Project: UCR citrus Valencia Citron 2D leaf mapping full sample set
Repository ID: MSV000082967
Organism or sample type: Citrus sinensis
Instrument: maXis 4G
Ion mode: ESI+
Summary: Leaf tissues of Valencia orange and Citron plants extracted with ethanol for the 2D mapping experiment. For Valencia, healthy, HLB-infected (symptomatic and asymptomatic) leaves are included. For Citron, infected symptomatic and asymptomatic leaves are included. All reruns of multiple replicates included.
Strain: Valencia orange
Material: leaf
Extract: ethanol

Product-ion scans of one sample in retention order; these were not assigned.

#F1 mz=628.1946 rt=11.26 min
(371.101 100);(225.040 55);(223.062 53);
(355.069 44);(299.061 44);(285.010 40);
(281.051 28);(167.055 26);(372.098 24);
(446.114 24);(445.115 20);(266.998 20);
(357.065 20);(207.032 19);(224.061 18);
(356.067 16);(297.081 16);(359.031 15);
(283.026 14);(373.104 14);(360.033 13);
(149.040 12);(268.975 12);(268.995 11);
(190.998 11);(227.044 9);(286.995 9);
(300.061 9);(248.992 9);(301.044 9);
(374.084 8);(226.039 8);(303.031 7);
(505.395 7);(270.973 7);(237.257 6)

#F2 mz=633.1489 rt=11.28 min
(633.149 100);(373.098 7);(357.065 4);
(372.103 3);(223.062 3);(371.102 3);
(355.068 3);(225.043 2);(447.114 2);
(374.099 2);(227.037 2);(356.067 2);
(299.065 2);(285.008 2);(300.055 1);
(298.084 1);(301.057 1);(431.081 1);
(267.994 1);(224.064 1);(297.084 1);
(286.008 1);(375.093 1);(226.042 1);
(445.118 1);(302.060 1);(359.069 1);
(430.090 1);(446.111 1);(269.991 1);
(268.992 1);(167.068 1);(268.971 1);
(287.008 1);(358.056 1);(429.063 1)

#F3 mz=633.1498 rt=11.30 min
(633.150 100);(373.097 5);(371.098 4);
(357.066 3);(355.068 3);(372.102 2);
(299.072 2);(223.062 2);(374.095 2);
(447.120 1);(356.067 1);(225.047 1);
(283.047 1);(286.009 1);(297.080 1);
(270.974 1);(285.015 1);(226.043 1);
(167.053 1);(300.066 1);(267.002 1);
(375.097 1);(209.009 1);(269.002 1);
(301.059 1);(358.066 1);(448.113 1);
(631.176 1);(361.028 1);(445.111 1);
(287.006 1);(227.046 1);(281.050 1);
(575.584 1)

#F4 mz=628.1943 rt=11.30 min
(371.100 100);(223.062 73);(225.040 42);
(356.070 40);(372.101 38);(355.068 34);
(285.008 26);(207.031 25);(299.063 24);
(359.024 23);(267.001 23);(297.084 22);
(445.121 19);(283.033 16);(446.117 15);
(360.029 15);(287.011 15);(281.052 14);
(341.020 12);(224.065 11);(357.065 11);
(447.105 10);(226.037 10);(373.095 10);
(430.087 9);(374.099 9);(298.078 8);
(265.019 8);(227.036 7);(167.053 7);
(301.058 7);(429.090 6);(190.999 6);
(149.038 5);(266.018 5);(194.994 5)

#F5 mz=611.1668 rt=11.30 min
(355.067 100);(371.095 77);(285.010 71);
(223.063 53);(225.041 46);(299.060 36);
(359.029 28);(372.101 23);(167.052 22);
(356.065 21);(266.995 18);(224.060 18);
(239.092 17);(446.129 17);(286.003 15);
(167.078 13);(147.063 13);(357.069 12);
(361.020 12);(375.087 12);(429.071 12);
(342.989 12);(430.086 11);(360.025 11);
(373.090 11);(374.106 10);(300.060 10);
(609.377 10);(231.833 10);(389.104 8);
(298.078 8);(342.025 8);(348.894 8);
(251.957 7);(265.026 7);(283.025 7)

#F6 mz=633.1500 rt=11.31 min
(633.149 100);(373.100 9);(355.066 7);
(299.062 6);(357.064 5);(226.043 3);
(372.093 3);(431.082 3);(371.102 3);
(283.110 2);(356.073 2);(544.654 2);
(266.028 2);(301.082 2);(462.795 2);
(92.049 2);(171.098 2);(572.779 2);
(630.207 2);(597.394 2);(227.039 2);
(269.000 2);(224.023 2);(393.810 2);
(589.428 2);(600.394 2);(305.970 1);
(301.063 1);(333.786 1);(459.072 1);
(561.361 1);(225.050 1);(374.129 1);
(449.131 1);(299.102 1);(448.144 1)

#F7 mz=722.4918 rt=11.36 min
(685.434 100);(495.267 35);(551.326 33);
(663.459 31);(686.430 28);(383.134 14);
(439.203 14);(496.272 13);(327.077 11);
(664.451 11);(383.155 10);(251.048 8);
(607.386 8);(608.385 8);(607.437 8);
(440.207 7);(133.974 7);(551.367 6);
(687.431 6);(182.892 6);(440.180 6);
(115.076 5);(552.282 5);(216.008 5);
(363.165 5);(427.152 5);(553.328 5);
(684.330 5);(551.281 5);(147.113 4);
(316.795 4);(327.012 4);(529.332 4);
(664.396 4);(663.212 4);(685.336 4)

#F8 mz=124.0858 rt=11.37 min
(124.085 100);(95.083 2)

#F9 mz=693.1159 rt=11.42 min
(693.112 100);(691.465 16);(401.360 12);
(219.188 11);(509.775 10);(313.236 10);
(675.609 10);(691.400 10);(689.468 9);
(420.000 9);(318.209 8);(307.223 8);
(417.027 8);(461.942 8);(495.266 8);
(388.969 8);(689.677 8);(410.324 7);
(573.944 7);(671.396 7);(491.054 7);
(523.337 7);(630.383 7);(192.110 6);
(241.881 6);(671.227 6);(691.213 5);
(552.034 5)

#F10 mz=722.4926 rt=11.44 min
(685.433 100);(663.450 38);(495.271 32);
(551.325 30);(686.438 27);(607.402 18);
(383.142 16);(439.196 15);(664.443 14);
(601.524 9);(665.460 9);(327.073 8);
(337.096 7);(552.335 7);(307.107 6);
(331.222 6);(662.918 6);(685.151 5);
(363.123 5);(438.342 5);(553.324 5);
(595.448 5);(439.230 4);(718.488 4);
(496.271 4);(566.795 4);(568.389 4);
(173.983 4);(384.135 4);(554.352 4);
(557.326 4);(685.585 4);(363.167 3);
(609.392 3);(666.469 3);(687.442 3)

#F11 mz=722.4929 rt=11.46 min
(685.432 100);(551.333 22);(663.446 20);
(664.454 16);(686.439 15);(663.472 13);
(495.261 12);(439.209 11);(552.331 11);
(440.203 8);(273.193 8);(245.845 7);
(327.080 7);(607.395 7);(383.139 6);
(496.276 6);(687.470 6);(508.029 5);
(496.308 5);(686.554 5);(678.738 4);
(353.294 4);(663.563 4);(687.427 4);
(99.079 3);(447.295 3);(497.261 3);
(665.450 3);(328.084 3)

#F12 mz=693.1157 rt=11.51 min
(693.121 100);(551.014 13);(691.459 12);
(297.094 10);(600.165 10);(87.040 9);
(347.961 8);(477.306 8);(690.206 8);
(649.420 8);(440.327 8);(368.895 7);
(413.255 6);(421.989 6);(549.013 6);
(309.307 6);(482.972 6);(249.165 6);
(335.082 6);(361.277 6);(184.885 5);
(299.057 5);(552.330 5);(655.121 5);
(350.057 5);(566.381 5);(573.123 5);
(690.513 5);(301.135 5);(467.728 5);
(689.513 5);(690.274 5);(480.955 4);
(565.341 4)

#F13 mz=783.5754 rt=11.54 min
(393.295 100);(413.268 56);(414.277 30);
(301.140 17);(394.299 15);(301.058 12);
(779.522 11);(541.178 10);(135.082 10);
(222.008 10);(373.231 9);(373.096 9);
(780.020 8);(494.228 7);(720.144 7);
(124.090 7);(346.769 7);(493.205 7);
(129.053 7);(765.728 7);(126.073 6);
(394.333 6);(416.268 6);(550.215 6);
(125.078 6);(395.227 6);(341.197 5);
(392.056 5);(350.789 5);(413.732 5);
(413.955 4)

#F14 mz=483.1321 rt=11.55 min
(483.134 100);(301.060 12);(281.052 7);
(357.069 6);(192.992 5);(225.047 5);
(227.045 5);(403.821 5);(455.003 5);
(303.034 4);(208.029 4);(239.089 4);
(266.992 4);(373.097 4);(199.020 4);
(287.993 4);(413.289 4);(480.153 4);
(150.023 3);(289.010 3);(223.059 3);
(299.082 3);(302.072 3);(229.017 3);
(285.018 3);(355.044 2);(478.191 2)

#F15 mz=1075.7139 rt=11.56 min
(685.435 100);(686.443 45);(413.263 24);
(414.268 10);(687.451 7);(301.136 5)

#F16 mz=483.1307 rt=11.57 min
(483.131 100);(299.068 8);(223.060 8);
(227.041 8);(285.024 7);(224.938 7);
(373.109 6);(374.106 6);(457.132 5);
(242.840 5);(200.992 5);(226.062 5);
(352.981 5);(413.271 5);(425.124 5);
(302.073 4);(357.059 4);(285.978 3);
(481.287 3);(301.066 3);(225.055 3)

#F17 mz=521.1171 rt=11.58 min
(225.042 100);(223.063 68);(299.063 45);
(300.061 30);(224.064 20);(281.051 16);
(301.057 13);(283.032 13);(226.042 12);
(207.025 11);(503.110 9);(209.004 7);
(227.034 7);(282.051 7);(504.102 7);
(267.003 6);(229.018 6);(215.975 5);
(299.094 5);(228.020 5);(269.004 5);
(403.016 5);(211.975 4);(360.034 4);
(206.899 4);(222.982 4);(503.144 4);
(171.026 4);(351.006 4);(417.041 4);
(286.035 3);(302.064 3);(355.062 3);
(270.921 3);(388.710 3);(143.967 3)

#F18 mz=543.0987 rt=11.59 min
(543.101 100);(227.040 13);(259.144 10);
(299.063 9);(413.165 8);(223.060 8);
(385.201 8);(270.172 6);(226.057 6);
(267.026 6);(301.156 6);(303.057 5);
(344.986 5);(378.340 5);(336.810 5);
(502.322 5);(266.826 5)

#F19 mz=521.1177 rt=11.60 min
(223.062 100);(225.041 69);(299.058 66);
(224.062 20);(207.030 17);(300.063 15);
(297.085 15);(281.048 13);(209.010 11);
(283.037 9);(226.042 8);(227.043 8);
(301.070 7);(227.018 5);(211.012 5);
(265.003 4);(504.105 4);(503.106 4);
(418.996 3);(214.986 3);(225.000 3);
(420.000 3);(298.079 3)

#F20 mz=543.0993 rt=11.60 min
(543.100 100);(302.059 20);(227.045 18);
(225.061 14);(284.808 12);(150.071 9);
(415.270 8);(432.067 8);(163.911 7);
(225.020 7);(300.090 7);(268.038 7);
(191.197 7);(536.611 7);(173.149 6);
(385.837 6);(301.062 6);(216.001 5);
(266.994 4);(465.679 4)

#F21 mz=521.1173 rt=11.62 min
(225.041 100);(223.064 94);(299.060 76);
(226.040 34);(281.053 33);(300.060 15);
(297.085 15);(178.972 13);(207.031 12);
(403.856 11);(149.045 10);(300.033 10);
(228.025 10);(301.059 10);(227.036 9);
(179.993 9);(209.036 9);(224.071 8);
(283.029 8);(229.032 8);(285.029 8);
(147.071 7);(345.966 7);(226.073 7);
(349.734 7);(198.984 6);(361.028 6);
(209.011 6);(303.066 6);(191.001 6);
(503.096 5);(283.004 5);(358.969 5);
(505.853 5);(519.139 5);(473.315 5)

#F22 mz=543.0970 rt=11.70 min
(543.098 100);(301.055 10);(225.061 8);
(207.032 6);(224.059 5);(524.122 4);
(541.423 3);(213.042 3);(506.105 3);
(283.060 3);(362.997 3);(227.049 3);
(505.101 3);(307.868 3);(299.081 2);
(125.093 2);(230.015 2);(393.885 2);
(532.367 2);(541.355 2);(132.985 2);
(173.988 2);(455.843 2);(523.077 2);
(90.977 2);(129.024 2);(163.110 2);
(166.082 2);(336.932 2);(528.130 2);
(184.884 2);(376.903 2);(422.981 2);
(432.079 2);(299.045 2);(302.058 2)

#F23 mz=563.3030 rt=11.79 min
(563.303 100);(447.219 17);(535.271 10);
(435.257 7);(560.885 6);(436.255 6);
(507.278 4);(536.310 4);(434.244 4);
(427.283 4);(448.232 4);(406.230 3);
(101.075 3);(433.234 3);(267.010 3);
(370.178 3);(404.195 3);(505.267 3);
(508.259 3);(517.270 3);(519.135 3);
(533.257 3);(391.193 2);(447.177 2);
(514.167 2);(359.026 2);(418.223 2);
(459.210 2);(319.789 2);(358.931 2);
(405.215 2);(420.263 2);(435.222 2);
(449.225 2);(556.551 2);(172.106 2)

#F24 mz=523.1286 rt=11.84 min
(523.126 100);(225.042 3);(394.263 3);
(188.078 3);(344.970 3);(184.892 3);
(275.212 2);(269.019 2);(305.959 2);
(521.216 2);(193.941 2);(270.281 2);
(263.054 2);(268.995 2);(350.804 2);
(503.087 2);(475.064 2);(487.113 2);
(416.040 2);(427.788 2);(483.952 2);
(162.011 1);(504.106 1);(520.223 1);
(169.034 1);(266.995 1);(457.725 1);
(281.052 1);(299.061 1)

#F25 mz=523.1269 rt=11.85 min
(523.129 100);(223.064 4);(168.038 2);
(253.159 2);(101.094 1);(216.007 1);
(299.050 1);(399.206 1);(102.094 1);
(185.894 1);(270.269 1);(330.847 1);
(481.391 1);(233.906 1);(493.384 1);
(434.774 1);(503.143 1);(173.993 1);
(429.098 1);(507.417 1);(519.856 1);
(358.788 1);(369.141 1);(249.167 1);
(415.071 1);(475.389 1);(208.033 1);
(294.137 1);(307.939 1);(424.981 1);
(490.127 1);(521.210 1);(283.259 1);
(341.025 1);(520.169 1);(300.012 1)

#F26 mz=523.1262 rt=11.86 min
(523.128 100);(299.066 4);(283.258 4);
(508.426 3);(225.068 3);(306.005 3);
(503.140 3);(363.131 3);(498.460 3);
(322.075 2);(495.842 2);(77.005 2);
(455.708 2);(223.057 2);(404.966 2);
(435.730 2);(503.092 2);(384.111 2);
(301.163 2);(361.046 2);(507.397 2);
(205.085 2);(240.096 2);(261.201 2);
(168.015 2);(196.912 2);(296.900 2);
(332.867 2);(390.840 2);(433.009 2);
(461.759 2);(521.301 2);(342.051 1);
(521.411 1);(521.456 1)

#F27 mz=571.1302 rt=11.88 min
(571.128 100);(543.097 6);(544.096 4);
(505.100 3);(506.115 2);(346.970 2);
(545.092 2);(299.060 2);(301.057 2);
(285.048 1);(283.046 1);(214.151 1);
(173.155 1);(95.089 1);(173.988 1);
(365.921 1);(512.296 1);(556.080 1);
(466.730 1);(529.358 1);(505.037 1);
(508.724 1);(546.107 1);(286.026 1);
(288.017 1);(533.020 1);(542.577 1);
(233.176 1);(284.052 1);(325.112 1);
(508.106 1);(547.056 1);(225.032 1);
(318.910 1);(524.119 1);(564.989 1)

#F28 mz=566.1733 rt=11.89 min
(543.093 100);(504.109 94);(299.062 76);
(503.115 59);(168.058 50);(300.056 44);
(224.062 39);(301.061 38);(167.055 37);
(396.706 34);(400.815 33);(281.049 30);
(543.127 30);(324.981 29);(149.042 26);
(291.275 26);(359.027 25);(225.029 24);
(151.002 23);(504.163 23);(239.093 22);
(147.057 20);(267.001 20);(286.203 20);
(344.968 19);(356.067 19);(203.988 18);
(281.292 18);(323.918 18);(415.035 18);
(505.087 18);(207.032 17);(506.079 17);
(241.090 16);(248.985 16);(184.988 15)

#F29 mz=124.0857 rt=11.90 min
(124.085 100);(123.964 13);(123.086 4);
(124.035 2)

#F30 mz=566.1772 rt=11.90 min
(299.060 100);(281.053 35);(503.095 27);
(563.489 25);(344.964 23);(300.062 22);
(377.164 22);(239.087 20);(417.029 20);
(505.106 19);(265.029 18);(304.853 18);
(231.192 17);(435.269 17);(351.886 16);
(504.110 16);(225.061 15);(248.987 14);
(437.949 14);(446.767 14);(266.992 14);
(366.189 14);(502.548 13);(360.007 12);
(420.237 12);(168.034 12);(415.040 12);
(223.023 11);(336.268 11);(543.086 11);
(470.395 10);(381.904 9);(517.831 9);
(167.049 7);(564.306 7);(268.997 7)

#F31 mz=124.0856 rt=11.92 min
(124.086 100);(123.962 20);(124.046 2);
(123.088 2)

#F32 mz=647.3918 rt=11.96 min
(647.389 100);(645.471 16);(235.172 7);
(404.993 6);(137.054 5);(505.052 5);
(645.310 5);(286.961 5);(123.031 5);
(320.916 5);(347.789 5);(223.014 5);
(486.860 5);(474.864 4);(523.848 4);
(518.994 4);(522.118 4);(210.914 4);
(273.912 4);(325.796 4);(434.970 4);
(145.122 3);(171.116 3);(557.698 3);
(645.263 3);(518.910 3);(551.095 3);
(419.183 3);(589.378 3)

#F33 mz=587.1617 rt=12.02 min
(587.160 100);(299.063 7);(295.147 6);
(300.059 6);(372.098 6);(505.110 5);
(301.056 5);(171.113 4);(410.391 4);
(431.216 4);(584.160 4);(282.048 4);
(399.115 4);(585.471 4);(180.128 3);
(355.072 3);(173.979 3);(215.167 3);
(268.122 3);(340.150 3);(149.030 3);
(251.213 3);(281.042 3);(417.031 3);
(441.306 3);(429.081 3);(514.154 3);
(138.090 3);(147.062 3);(168.056 3);
(532.764 3);(165.057 2);(506.112 2);
(177.072 2);(288.003 2);(346.966 2)

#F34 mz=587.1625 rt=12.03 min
(587.159 100);(215.996 6);(505.099 6);
(297.085 6);(223.162 5);(225.033 5);
(371.110 5);(373.120 5);(168.050 5);
(506.137 5);(251.090 4);(287.107 4);
(252.103 4);(284.814 4);(507.143 4);
(252.901 4);(482.324 4);(344.732 3);
(571.730 3);(209.028 3);(237.978 3);
(266.019 3);(585.507 3);(149.033 3);
(360.796 3);(361.024 3);(372.102 3);
(414.991 3);(433.812 3);(442.299 3);
(523.124 3);(195.970 3);(227.041 3);
(415.724 3);(522.125 3);(360.026 3)

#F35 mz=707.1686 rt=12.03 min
(707.171 100);(431.087 14);(704.244 11);
(223.025 10);(398.753 9);(268.981 9);
(409.258 8);(430.127 8);(471.360 8);
(149.040 7);(225.042 7);(333.180 7);
(705.493 7);(371.092 7);(216.001 7);
(226.046 7);(239.081 7);(329.194 7);
(378.212 7);(448.086 7);(452.118 7);
(239.229 6);(372.098 6);(420.710 6);
(446.111 6);(697.116 6);(705.014 6);
(369.114 6);(355.070 5);(432.082 5);
(389.981 4);(324.840 3)

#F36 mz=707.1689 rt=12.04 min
(707.167 100);(447.120 4);(225.041 3);
(372.109 3);(223.062 3);(374.095 3);
(357.062 2);(355.066 2);(373.105 2);
(299.057 2);(356.074 2);(287.006 2);
(429.080 2);(371.098 2);(268.000 2);
(266.998 2);(302.059 2);(298.077 1);
(224.062 1);(705.178 1);(430.079 1);
(432.092 1);(375.093 1);(297.092 1);
(226.041 1);(301.059 1);(281.047 1);
(445.114 1);(227.059 1);(341.012 1);
(431.084 1);(453.128 1);(149.054 1);
(361.018 1);(446.111 1);(168.059 1)

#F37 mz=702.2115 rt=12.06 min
(371.101 100);(355.069 84);(299.060 83);
(225.043 70);(285.008 64);(223.061 63);
(372.100 45);(266.996 44);(445.116 36);
(429.088 30);(281.049 25);(356.071 25);
(297.081 24);(373.095 22);(360.024 21);
(359.025 20);(446.122 17);(209.010 17);
(287.006 17);(357.065 15);(361.017 14);
(300.063 14);(167.056 14);(268.980 14);
(149.045 12);(224.060 11);(342.046 10);
(448.113 10);(301.055 10);(431.079 9);
(430.086 9);(270.982 9);(324.997 8);
(520.142 7);(91.054 7);(284.028 7)

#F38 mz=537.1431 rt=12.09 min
(537.143 100);(286.031 12);(294.123 11);
(295.259 11);(104.008 10);(184.890 10);
(508.296 10);(285.828 9);(535.488 9);
(317.911 8);(534.716 8);(125.083 7);
(225.040 7);(227.045 7);(282.266 7);
(535.396 7);(226.027 6);(371.821 4);
(510.849 4)

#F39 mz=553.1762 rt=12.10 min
(553.175 100);(283.267 17);(550.642 12);
(299.317 11);(341.014 11);(424.215 9);
(481.985 7);(537.118 7);(405.790 7);
(451.049 7);(550.198 6);(296.851 6);
(334.914 6);(191.905 6);(477.858 5);
(481.360 5);(551.459 5);(301.054 4);
(551.639 4);(550.608 3)

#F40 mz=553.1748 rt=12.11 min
(553.172 100);(550.633 9);(298.312 2);
(479.569 2);(494.179 2);(270.274 2);
(529.987 2);(537.985 2);(304.224 2);
(551.628 2);(298.337 2);(550.546 2);
(285.015 2);(309.205 2);(287.258 1);
(313.287 1);(118.972 1);(159.009 1);
(551.156 1);(293.121 1);(537.142 1);
(292.142 1);(316.312 1);(271.271 1);
(360.979 1);(299.355 1);(387.277 1);
(168.036 1);(223.062 1);(287.008 1);
(536.195 1);(184.884 1);(511.222 1);
(551.445 1);(319.049 1);(441.312 1)
